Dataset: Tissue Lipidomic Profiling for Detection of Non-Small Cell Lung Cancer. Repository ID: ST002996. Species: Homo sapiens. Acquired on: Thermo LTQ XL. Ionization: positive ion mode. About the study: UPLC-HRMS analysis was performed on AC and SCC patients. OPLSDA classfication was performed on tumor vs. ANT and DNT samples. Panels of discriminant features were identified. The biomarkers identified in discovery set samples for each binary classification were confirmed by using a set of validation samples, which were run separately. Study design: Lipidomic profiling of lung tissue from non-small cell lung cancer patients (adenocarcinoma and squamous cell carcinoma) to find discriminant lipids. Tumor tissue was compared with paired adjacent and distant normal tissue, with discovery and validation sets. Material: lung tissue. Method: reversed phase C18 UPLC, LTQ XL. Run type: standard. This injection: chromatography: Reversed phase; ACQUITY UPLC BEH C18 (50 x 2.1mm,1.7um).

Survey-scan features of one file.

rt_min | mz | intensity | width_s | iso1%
13.88 | 330.3374 | 2.5e3 | 11 | -
13.88 | 118.1215 | 2.2e3 | 11 | -
13.88 | 137.0458 | 1.6e3 | 18 | -
13.88 | 129.1011 | 1.2e3 | 9 | -
13.88 | 332.9943 | 1.1e3 | 9 | -
13.90 | 138.0573 | 1.9e3 | 10 | -
13.92 | 197.3351 | 8.1e3 | 20 | -
13.92 | 114.0902 | 5.1e3 | 25 | -
13.92 | 280.1639 | 4.1e3 | 28 | -
13.92 | 109.0749 | 1.8e3 | 27 | -
13.92 | 123.0917 | 1.7e3 | 8 | -
13.92 | 255.1944 | 1.2e3 | 9 | -
13.92 | 197.3316 | 1.2e3 | 9 | -
13.94 | 144.1006 | 5.8e3 | 25 | -
13.94 | 539.5457 | 3.4e3 | 14 | -
13.94 | 457.4380 | 2.5e3 | 12 | -
13.94 | 329.2896 | 2.4e3 | 34 | -
13.95 | 177.1008 | 3.0e3 | 18 | -
13.95 | 197.4152 | 1.8e3 | 21 | -
13.95 | 130.0863 | 1.7e3 | 6 | -
13.95 | 283.8328 | 1.2e3 | 6 | -
13.95 | 172.0955 | 1.1e3 | 8 | -
13.97 | 429.3894 | 3.8e3 | 43 | -
13.97 | 199.2591 | 2.4e3 | 29 | -
13.97 | 306.2403 | 2.0e3 | 21 | -
13.97 | 524.6111 | 1.7e3 | 30 | -
13.97 | 196.1543 | 1.6e3 | 11 | -
13.97 | 138.0901 | 1.4e3 | 4 | -
13.97 | 755.4390 | 1.3e3 | 15 | -
13.99 | 401.3706 | 3.0e3 | 41 | -
13.99 | 429.3879 | 2.3e3 | 22 | -
13.99 | 116.1058 | 2.1e3 | 29 | -
13.99 | 60.4526 | 1.5e3 | 33 | -
13.99 | 283.5412 | 1.4e3 | 11 | -
14.01 | 338.3246 | 3.1e3 | 31 | -
14.01 | 511.5147 | 2.7e3 | 7 | -
14.01 | 229.1975 | 2.1e3 | 17 | -
14.01 | 122.0799 | 2.0e3 | 23 | -
14.01 | 282.9270 | 1.6e3 | 4 | -
14.02 | 384.3540 | 8.6e3 | 9 | -
14.02 | 429.4133 | 7.0e3 | 11 | -
14.02 | 256.1758 | 4.9e3 | 15 | -
14.02 | 79.0211 | 4.0e3 | 10 | -
14.02 | 630.5505 | 4.0e3 | 8 | -
14.02 | 1229.9900 | 2.6e3 | 7 | -
14.02 | 619.0340 | 2.3e3 | 4 | -
14.02 | 429.3684 | 2.0e3 | 12 | -
14.02 | 385.3360 | 1.9e3 | 12 | -
14.02 | 279.1532 | 1.7e3 | 7 | -
14.02 | 653.4621 | 1.6e3 | 11 | -
14.02 | 370.2915 | 1.6e3 | 8 | -
14.02 | 278.9361 | 1.4e3 | 12 | -
14.02 | 282.2700 | 1.3e3 | 10 | -
14.04 | 614.5662 | 2.4e4 | 10 | 38
14.04 | 591.4902 | 2.0e4 | 11 | 32
14.04 | 392.2889 | 8.0e3 | 17 | 22
14.04 | 85.0577 | 7.1e3 | 15 | -
14.04 | 457.4314 | 5.5e3 | 19 | -
14.04 | 199.2469 | 5.1e3 | 21 | -
14.04 | 60.0798 | 4.1e3 | 26 | -
14.04 | 158.1162 | 4.0e3 | 10 | -
14.04 | 658.5718 | 2.6e3 | 8 | -
14.04 | 427.3867 | 2.0e3 | 34 | -
14.04 | 315.8354 | 2.0e3 | 4 | -
14.04 | 53.5499 | 1.8e3 | 33 | -
14.04 | 191.0611 | 1.6e3 | 8 | -
14.06 | 586.5360 | 3.7e4 | 9 | 17
14.06 | 587.5376 | 1.1e4 | 9 | 21
14.06 | 88.1109 | 1.0e4 | 16 | -
14.06 | 384.3345 | 7.2e3 | 8 | 28
14.06 | 199.2502 | 6.2e3 | 7 | -
14.06 | 149.0218 | 3.4e3 | 11 | -
14.06 | 76.0383 | 3.1e3 | 18 | -
14.06 | 338.3186 | 2.6e3 | 16 | -
14.06 | 384.3229 | 2.1e3 | 12 | -
14.06 | 88.5555 | 2.0e3 | 20 | -
14.06 | 130.1588 | 2.0e3 | 7 | -
14.06 | 339.3308 | 2.0e3 | 40 | -
14.06 | 143.1166 | 1.9e3 | 12 | -
14.06 | 178.1579 | 1.3e3 | 11 | -
14.07 | 197.3388 | 9.8e3 | 5 | -
14.07 | 551.4974 | 6.0e3 | 8 | 39
14.07 | 105.0411 | 5.2e3 | 21 | -
14.07 | 102.1283 | 4.6e3 | 21 | -
14.07 | 630.5407 | 2.8e3 | 10 | -
14.07 | 339.3463 | 2.7e3 | 7 | -
14.07 | 167.0129 | 2.6e3 | 15 | -
14.07 | 382.3290 | 2.5e3 | 12 | -
14.07 | 118.1214 | 2.4e3 | 23 | -
14.07 | 97.0385 | 2.1e3 | 121 | -
14.07 | 104.0866 | 1.9e3 | 17 | -
14.07 | 139.1218 | 1.7e3 | 18 | -
14.07 | 372.2728 | 1.7e3 | 9 | -
14.07 | 428.3338 | 1.6e3 | 11 | -
14.09 | 373.3400 | 3.4e4 | 46 | -
14.09 | 615.5781 | 6.5e3 | 9 | -
14.09 | 429.8835 | 3.5e3 | 8 | -
14.09 | 350.2635 | 2.5e3 | 27 | -
14.09 | 759.6001 | 2.3e3 | 9 | -
14.09 | 384.3691 | 2.0e3 | 10 | -
14.09 | 639.4713 | 1.7e3 | 10 | -
14.09 | 98.0953 | 1.6e3 | 5 | -
14.09 | 218.2099 | 1.5e3 | 17 | -
14.09 | 120.0386 | 1.2e3 | 7 | -
14.11 | 797.0030 | 4.6e3 | 16 | -
14.11 | 237.0915 | 3.9e3 | 5 | -
14.11 | 714.5997 | 3.8e3 | 10 | 35
14.11 | 659.4780 | 2.9e3 | 15 | -
14.11 | 457.3959 | 2.2e3 | 32 | -
14.11 | 158.0802 | 2.1e3 | 23 | -
14.11 | 160.0955 | 1.7e3 | 9 | -
14.11 | 283.6385 | 1.7e3 | 23 | -
14.11 | 250.1750 | 1.6e3 | 6 | -
14.12 | 199.2523 | 6.3e3 | 6 | -
14.12 | 431.4074 | 6.0e3 | 33 | -
14.12 | 385.3547 | 5.6e3 | 6 | -
14.12 | 228.1959 | 5.3e3 | 13 | -
14.12 | 86.0953 | 5.1e3 | 23 | -
14.12 | 457.4374 | 4.7e3 | 18 | 48
14.12 | 133.1040 | 2.8e3 | 24 | -
14.12 | 197.2585 | 1.7e3 | 5 | -
14.12 | 279.1508 | 1.6e3 | 14 | -
14.14 | 436.3437 | 1.5e4 | 19 | -
14.14 | 384.3565 | 6.0e3 | 28 | -
14.14 | 429.4178 | 4.0e3 | 28 | -
14.14 | 386.3551 | 3.8e3 | 42 | -
14.14 | 412.3750 | 2.8e3 | 62 | -
14.14 | 1230.0898 | 2.6e3 | 7 | -
14.14 | 384.3626 | 2.5e3 | 20 | -
14.14 | 524.6345 | 1.6e3 | 17 | -
14.16 | 96.0466 | 6.4e3 | 14 | -
14.16 | 196.1244 | 1.4e3 | 12 | -
14.18 | 437.3408 | 5.8e3 | 68 | -
14.18 | 244.1908 | 3.7e3 | 9 | -
14.18 | 136.0744 | 3.0e3 | 37 | -
14.18 | 234.1319 | 2.2e3 | 13 | -
14.18 | 371.3245 | 1.7e3 | 7 | -
14.19 | 205.0867 | 3.1e3 | 9 | -
14.19 | 460.2651 | 2.6e3 | 46 | -
14.19 | 127.0855 | 1.8e3 | 6 | -
14.19 | 336.3239 | 1.8e3 | 18 | -
14.19 | 591.5752 | 1.7e3 | 9 | -
14.19 | 157.1322 | 1.6e3 | 16 | -
14.19 | 256.2622 | 1.4e3 | 10 | -
14.21 | 197.3354 | 8.2e3 | 5 | -
14.21 | 199.2491 | 4.2e3 | 4 | -
14.21 | 625.6346 | 4.1e3 | 9 | -
14.21 | 124.0381 | 3.9e3 | 18 | -
14.21 | 709.5150 | 2.9e3 | 18 | -
14.21 | 121.1247 | 2.7e3 | 7 | -
14.21 | 109.0748 | 2.0e3 | 14 | -
14.21 | 179.0904 | 1.8e3 | 6 | -
14.21 | 473.3904 | 1.5e3 | 16 | -
14.21 | 206.0876 | 1.4e3 | 7 | -
14.23 | 338.3277 | 3.7e3 | 10 | -
14.23 | 188.1266 | 2.6e3 | 43 | -
14.23 | 370.2931 | 2.0e3 | 12 | -
14.23 | 279.1512 | 1.9e3 | 14 | -
14.24 | 624.6231 | 1.7e4 | 10 | 36
14.24 | 171.1497 | 6.0e3 | 16 | -
14.24 | 431.3858 | 4.8e3 | 12 | -
14.24 | 412.3789 | 2.4e3 | 10 | -
14.24 | 88.5566 | 2.3e3 | 47 | -
14.24 | 210.1321 | 2.0e3 | 26 | -
14.24 | 231.1149 | 1.9e3 | 8 | -
14.24 | 325.2215 | 1.8e3 | 9 | -
14.24 | 205.1188 | 1.8e3 | 7 | -
14.24 | 240.1802 | 1.5e3 | 9 | -
14.26 | 195.1235 | 4.5e3 | 10 | -
14.26 | 113.1067 | 2.7e3 | 11 | -
14.26 | 199.2621 | 1.3e3 | 10 | -
14.26 | 54.0118 | 1.3e3 | 9 | -
14.28 | 358.3690 | 2.6e3 | 17 | -
14.28 | 619.0129 | 2.5e3 | 10 | -
14.28 | 191.0559 | 1.7e3 | 13 | -
14.28 | 78.9570 | 1.2e3 | 6 | -
14.29 | 436.3381 | 2.7e4 | 62 | -
14.29 | 339.3446 | 3.9e3 | 8 | -
14.29 | 213.0030 | 3.0e3 | 17 | -
14.29 | 432.3841 | 2.0e3 | 33 | -
14.31 | 384.3578 | 4.2e3 | 18 | -
14.31 | 166.0863 | 3.6e3 | 21 | -
14.31 | 383.4007 | 2.8e3 | 24 | -
14.31 | 315.8246 | 2.2e3 | 10 | -
14.31 | 138.0512 | 2.2e3 | 25 | -
14.31 | 241.8037 | 1.9e3 | 10 | -
14.31 | 95.0592 | 1.2e3 | 16 | -
14.33 | 90.9756 | 2.3e4 | 21 | -
14.33 | 120.0433 | 2.0e4 | 29 | -
14.33 | 74.0954 | 1.1e4 | 33 | -
14.33 | 197.3338 | 9.1e3 | 9 | -
14.33 | 383.3957 | 3.7e3 | 29 | -
14.33 | 279.1630 | 2.9e3 | 18 | -
14.33 | 220.9328 | 2.7e3 | 12 | -
14.33 | 144.0643 | 1.8e3 | 7 | -
14.35 | 72.0798 | 7.4e3 | 18 | -
14.35 | 429.3938 | 4.7e3 | 22 | -
14.35 | 237.0919 | 3.1e3 | 5 | -
14.35 | 121.1276 | 2.7e3 | 15 | -
14.35 | 88.5570 | 2.1e3 | 29 | -
14.35 | 153.1009 | 2.0e3 | 24 | -
14.35 | 177.1010 | 1.9e3 | 24 | -
14.35 | 197.4147 | 1.6e3 | 6 | -
14.36 | 338.3336 | 2.8e3 | 10 | -
14.36 | 190.1231 | 1.8e3 | 17 | -
14.36 | 181.1324 | 1.6e3 | 8 | -
14.36 | 119.0883 | 1.4e3 | 10 | -
14.36 | 152.9462 | 1.3e3 | 21 | -
14.38 | 436.3437 | 1.2e4 | 14 | 31
14.38 | 280.1643 | 3.6e3 | 14 | -
14.38 | 146.1645 | 2.7e3 | 7 | -
14.38 | 315.8187 | 2.3e3 | 22 | -
14.38 | 306.2407 | 2.0e3 | 9 | -
14.38 | 271.2249 | 1.3e3 | 9 | -
14.40 | 97.0748 | 1.5e3 | 8 | -
14.40 | 54.0326 | 1.3e3 | 6 | -
14.41 | 136.0615 | 4.1e3 | 6 | -
14.41 | 374.3464 | 3.0e3 | 11 | -
14.41 | 141.1007 | 2.2e3 | 21 | -
14.41 | 246.2408 | 1.8e3 | 5 | -
14.41 | 239.1495 | 1.7e3 | 8 | -
14.43 | 384.3329 | 5.8e3 | 17 | -
14.43 | 184.9843 | 3.8e3 | 10 | -
14.43 | 681.4766 | 2.9e3 | 18 | -
14.43 | 62.0589 | 1.6e3 | 9 | -
14.43 | 371.3251 | 1.1e3 | 7 | -
14.45 | 121.1191 | 8.4e3 | 8 | -
14.45 | 709.5180 | 4.9e3 | 17 | 47
14.45 | 275.2753 | 2.8e3 | 31 | -
14.45 | 429.4173 | 2.3e3 | 5 | -
14.45 | 69.6357 | 1.7e3 | 19 | -
14.45 | 524.6115 | 1.5e3 | 7 | -
14.46 | 647.4535 | 4.7e4 | 7 | 31
14.46 | 279.1523 | 2.6e3 | 18 | -
14.48 | 708.5050 | 1.8e4 | 11 | 44
14.48 | 197.3396 | 9.1e3 | 9 | -
14.48 | 124.0381 | 3.3e3 | 25 | -
14.48 | 196.1163 | 2.8e3 | 69 | -
14.48 | 358.3689 | 2.6e3 | 9 | -
14.48 | 163.1234 | 1.9e3 | 9 | -
14.50 | 121.1268 | 2.8e3 | 29 | -
14.50 | 619.0022 | 2.8e3 | 22 | -
14.50 | 205.0732 | 2.6e3 | 38 | -
14.50 | 98.0953 | 2.1e3 | 8 | -
14.50 | 318.2976 | 2.1e3 | 22 | -
14.50 | 139.0491 | 1.9e3 | 38 | -
14.50 | 197.2554 | 1.9e3 | 5 | -
14.50 | 204.1220 | 1.7e3 | 9 | -
14.52 | 197.3363 | 9.1e3 | 11 | -
14.52 | 96.0466 | 7.2e3 | 17 | -
14.52 | 161.0707 | 4.5e3 | 6 | -
14.52 | 274.2753 | 4.1e3 | 27 | -
14.52 | 144.1011 | 3.4e3 | 8 | -
14.52 | 236.1115 | 3.1e3 | 57 | -
14.52 | 117.1011 | 2.8e3 | 7 | -
14.52 | 133.1040 | 2.6e3 | 6 | -
14.52 | 190.1233 | 2.3e3 | 5 | -
14.52 | 176.1067 | 2.3e3 | 6 | -
14.52 | 413.2668 | 2.0e3 | 8 | -
14.52 | 197.4178 | 1.7e3 | 18 | -
14.52 | 189.0956 | 1.6e3 | 12 | -
14.52 | 206.0876 | 1.5e3 | 19 | -
14.53 | 90.0539 | 1.4e4 | 55 | -
14.53 | 406.3307 | 7.8e3 | 21 | 29
14.53 | 338.3307 | 4.4e3 | 12 | -
14.53 | 273.2516 | 3.2e3 | 53 | -
14.53 | 158.0802 | 2.0e3 | 6 | -
14.53 | 153.0730 | 1.6e3 | 12 | -
14.55 | 59.0482 | 3.3e4 | 42 | -
14.55 | 797.0059 | 4.4e3 | 18 | -
14.55 | 195.1235 | 4.2e3 | 18 | -
14.55 | 680.4834 | 3.4e3 | 25 | -
14.57 | 88.1110 | 8.9e3 | 13 | -
14.57 | 457.4378 | 2.2e3 | 8 | -
14.57 | 196.1248 | 1.9e3 | 18 | -
14.57 | 186.1472 | 1.7e3 | 14 | -
14.57 | 60.4503 | 1.5e3 | 30 | -
14.58 | 388.3942 | 2.3e3 | 19 | -
14.58 | 136.0745 | 2.0e3 | 15 | -
14.58 | 458.4347 | 1.8e3 | 10 | -
14.60 | 121.1193 | 1.4e4 | 6 | -
14.60 | 384.3331 | 5.0e3 | 11 | -
14.60 | 237.0919 | 4.1e3 | 11 | -
14.60 | 132.0019 | 2.8e3 | 29 | -
14.60 | 118.1215 | 2.7e3 | 7 | -
14.60 | 523.5969 | 2.0e3 | 15 | -
14.62 | 151.0953 | 2.3e4 | 35 | -
14.62 | 178.1243 | 2.1e3 | 7 | -
14.62 | 210.1324 | 1.7e3 | 10 | -
14.63 | 197.3376 | 9.5e3 | 11 | -
14.63 | 186.0445 | 4.2e3 | 20 | -
14.63 | 130.0862 | 2.2e3 | 10 | -
14.63 | 217.1055 | 2.1e3 | 15 | -
14.63 | 144.9808 | 2.1e3 | 10 | -
14.63 | 133.1040 | 2.1e3 | 10 | -
14.63 | 191.0505 | 1.4e3 | 8 | -
14.65 | 86.0589 | 2.2e3 | 23 | -
14.65 | 159.1113 | 1.7e3 | 8 | -
14.67 | 78.0904 | 2.6e4 | 44 | -
14.67 | 324.2189 | 6.1e3 | 28 | -
14.67 | 967.1877 | 3.7e3 | 24 | -
14.67 | 104.0865 | 2.9e3 | 45 | -
14.67 | 110.0589 | 2.9e3 | 20 | -
14.67 | 494.5612 | 1.9e3 | 19 | -
14.67 | 54.0044 | 1.8e3 | 6 | -
14.68 | 429.8639 | 4.2e3 | 29 | -
14.68 | 508.5468 | 2.7e3 | 6 | -
14.68 | 241.7992 | 2.3e3 | 22 | -
14.68 | 65.0182 | 2.1e3 | 27 | -
14.68 | 88.5573 | 2.1e3 | 17 | -
14.68 | 755.4387 | 1.3e3 | 10 | -
14.70 | 338.3427 | 8.6e3 | 6 | -
14.70 | 508.5392 | 4.7e3 | 8 | -
14.70 | 429.4173 | 3.3e3 | 13 | -
14.70 | 103.1120 | 3.1e3 | 11 | -
14.70 | 457.3968 | 2.6e3 | 15 | -
14.70 | 174.1111 | 2.0e3 | 9 | -
14.70 | 54.0052 | 1.6e3 | 5 | -
14.70 | 141.1010 | 1.4e3 | 15 | -
14.70 | 163.1316 | 1.3e3 | 13 | -
14.72 | 121.1191 | 1.0e4 | 12 | -
14.72 | 406.3313 | 8.2e3 | 4 | -
14.72 | 96.0466 | 7.5e3 | 9 | -
14.72 | 82.9439 | 2.6e3 | 17 | -
14.73 | 199.2543 | 6.4e3 | 18 | -
14.73 | 102.0949 | 2.6e3 | 7 | -
14.75 | 90.9756 | 3.0e4 | 22 | -
14.75 | 144.1008 | 6.1e3 | 6 | -
14.75 | 384.3374 | 4.8e3 | 8 | -
14.75 | 413.2622 | 4.6e3 | 16 | -
14.75 | 429.8528 | 4.2e3 | 16 | -
14.75 | 161.0707 | 2.4e3 | 10 | -
14.75 | 146.0802 | 2.4e3 | 18 | -
14.75 | 384.3622 | 2.2e3 | 9 | -
14.77 | 177.0324 | 8.7e3 | 19 | -
14.77 | 64.0154 | 3.7e3 | 9 | -
14.77 | 709.5169 | 3.5e3 | 26 | -
14.77 | 141.1545 | 3.5e3 | 8 | -
14.77 | 315.8105 | 2.6e3 | 7 | -
14.77 | 103.1084 | 2.6e3 | 7 | -
14.77 | 180.0794 | 2.5e3 | 42 | -
14.77 | 593.5947 | 2.3e3 | 8 | -
14.77 | 246.2418 | 2.1e3 | 9 | -
14.77 | 371.3246 | 1.9e3 | 12 | -
14.77 | 189.0958 | 1.7e3 | 12 | -
14.77 | 60.4495 | 1.6e3 | 24 | -
14.77 | 279.1692 | 1.3e3 | 12 | -
14.78 | 138.0565 | 3.6e3 | 5 | -
14.78 | 218.1388 | 3.4e3 | 10 | -
14.78 | 279.1531 | 2.7e3 | 7 | -
14.78 | 88.5591 | 2.1e3 | 14 | -
14.78 | 158.0548 | 1.5e3 | 7 | -
14.80 | 199.2553 | 7.2e3 | 7 | -
14.80 | 268.0740 | 4.2e3 | 25 | -
14.80 | 115.1218 | 4.0e3 | 77 | -
14.80 | 88.5583 | 2.5e3 | 24 | -
14.82 | 120.0433 | 2.4e4 | 37 | -
14.82 | 158.9627 | 9.2e3 | 12 | -
14.82 | 80.9468 | 8.9e3 | 30 | -
14.82 | 79.9887 | 8.2e3 | 5 | -
14.82 | 708.5146 | 6.0e3 | 9 | -
14.82 | 135.0016 | 3.0e3 | 10 | -
14.82 | 218.1400 | 2.5e3 | 9 | -
14.82 | 121.9731 | 2.0e3 | 17 | -
14.84 | 117.1012 | 2.2e3 | 10 | -
14.85 | 406.3300 | 9.1e3 | 7 | -
14.85 | 356.3169 | 2.3e3 | 6 | -
14.85 | 82.9438 | 2.1e3 | 4 | -
14.87 | 128.0693 | 4.7e3 | 49 | -
14.89 | 384.3324 | 4.3e3 | 23 | -
14.89 | 429.3912 | 3.8e3 | 34 | -
14.89 | 121.1286 | 2.9e3 | 11 | -
14.89 | 318.2977 | 2.6e3 | 35 | -
14.89 | 188.1265 | 2.6e3 | 7 | -
14.89 | 84.0835 | 2.5e3 | 14 | -
14.90 | 273.4881 | 7.7e3 | 20 | -
14.90 | 88.5595 | 2.6e3 | 12 | -
14.92 | 88.0746 | 3.4e4 | 63 | -
14.92 | 116.0694 | 1.0e4 | 5 | -
14.92 | 658.5820 | 9.1e3 | 8 | -
14.92 | 386.3504 | 5.6e3 | 15 | -
14.92 | 205.0868 | 4.3e3 | 13 | -
14.92 | 700.6198 | 3.8e3 | 10 | -
14.92 | 116.1058 | 2.8e3 | 26 | -
14.92 | 144.9811 | 2.6e3 | 12 | -
14.92 | 240.1791 | 2.0e3 | 20 | -
14.94 | 79.0744 | 5.3e4 | 62 | -
14.94 | 74.0591 | 9.0e3 | 9 | -
14.94 | 68.3978 | 7.5e3 | 5 | -
14.94 | 384.3576 | 5.8e3 | 15 | -
14.94 | 797.0168 | 5.8e3 | 37 | -
14.94 | 149.0220 | 4.3e3 | 16 | -
14.94 | 386.3543 | 4.1e3 | 36 | -
14.94 | 199.2636 | 2.4e3 | 7 | -
14.94 | 141.1544 | 2.3e3 | 7 | -
14.95 | 68.2864 | 4.9e4 | 6 | -
14.95 | 579.5289 | 4.3e4 | 6 | 39
14.95 | 197.3388 | 1.4e4 | 12 | -
14.95 | 714.5978 | 1.3e4 | 5 | 25
14.95 | 658.5724 | 1.3e4 | 8 | 49
